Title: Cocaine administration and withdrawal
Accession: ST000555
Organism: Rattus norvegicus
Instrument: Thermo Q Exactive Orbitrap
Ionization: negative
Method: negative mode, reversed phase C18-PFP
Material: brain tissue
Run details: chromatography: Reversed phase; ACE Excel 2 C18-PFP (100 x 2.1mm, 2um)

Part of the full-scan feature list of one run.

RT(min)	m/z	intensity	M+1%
2.88	728.2	5.7e3	-
2.88	786.2	5.7e3	-
2.88	977.4	5.7e3	-
2.88	234.1	5.7e3	-
2.88	709.4	5.7e3	51
2.88	219.2	5.4e3	-
2.89	517.5	1.4e4	-
2.89	658.1	1.1e4	-
2.89	847.7	1.0e4	-
2.89	528.3	9.4e3	52
2.89	282.1	8.0e3	-
2.89	634.3	7.7e3	-
2.89	566.3	6.9e3	-
2.89	244.0	6.9e3	-
2.89	207.1	6.8e3	-
2.89	664.1	6.8e3	-
2.89	763.1	6.5e3	-
2.89	320.1	6.4e3	-
2.89	932.2	6.4e3	35
2.89	279.2	6.3e3	-
2.89	235.2	6.0e3	-
2.89	707.9	5.7e3	-
2.89	373.2	5.7e3	-
2.89	284.1	5.6e3	-
2.89	943.2	5.4e3	-
2.90	509.4	2.4e4	36
2.90	638.2	1.7e4	-
2.90	691.9	1.6e4	62
2.90	319.2	1.5e4	-
2.90	328.3	1.4e4	-
2.90	861.1	1.2e4	-
2.90	639.1	1.2e4	-
2.90	258.2	1.1e4	-
2.90	636.2	8.8e3	-
2.90	694.0	8.5e3	-
2.90	519.3	8.2e3	-
2.90	518.1	7.4e3	-
2.90	141.0	7.2e3	-
2.90	892.6	7.1e3	-
2.90	895.8	6.8e3	-
2.90	240.2	6.8e3	-
2.90	390.1	6.4e3	-
2.90	838.2	6.4e3	-
2.90	915.3	6.2e3	-
2.90	637.2	6.1e3	-
2.90	750.8	5.9e3	-
2.90	980.1	5.4e3	-
2.90	925.5	5.4e3	-
2.90	591.4	5.4e3	-
2.91	581.1	1.7e4	-
2.91	560.4	1.6e4	29
2.91	583.1	1.5e4	33
2.91	474.2	1.4e4	33
2.91	540.2	1.3e4	30
2.91	956.7	1.2e4	-
2.91	582.2	1.2e4	-
2.91	958.8	1.1e4	-
2.91	802.1	1.0e4	43
2.91	804.0	8.9e3	-
2.91	438.2	8.4e3	-
2.91	748.3	7.8e3	-
2.91	440.3	7.4e3	-
2.91	806.1	6.4e3	-
2.91	298.1	5.9e3	-
2.91	589.1	5.8e3	48
2.91	444.0	2.5e4	-
2.91	270.1	1.9e4	-
2.91	445.1	1.5e4	-
2.91	739.1	1.5e4	44
2.91	558.6	1.4e4	-
2.91	446.1	1.3e4	-
2.91	734.1	1.0e4	-
2.91	831.8	7.4e3	-
2.91	585.1	7.2e3	-
2.91	981.1	7.1e3	76
2.91	425.2	6.4e3	-
2.91	960.8	6.0e3	-
2.92	784.2	1.1e4	-
2.92	318.7	6.0e3	-
2.92	922.3	5.4e3	44
2.92	896.3	5.4e3	-
2.92	272.1	5.4e3	-
2.93	491.1	2.9e4	38
2.93	920.1	1.2e4	38
2.93	909.2	8.3e3	-
2.93	747.2	1.6e4	-
2.93	731.8	1.6e4	47
2.93	338.2	1.3e4	-
2.93	628.2	8.8e3	-
2.93	770.3	8.3e3	-
2.93	884.4	7.2e3	55
2.94	193.0	9.4e3	-
2.94	458.1	7.7e3	-
2.94	340.3	6.7e3	-
2.95	765.0	1.4e4	31
2.95	384.1	9.3e3	-
2.95	749.2	7.5e3	-
2.95	690.4	5.6e3	-
2.96	382.0	1.9e4	31
2.96	602.1	1.1e4	35
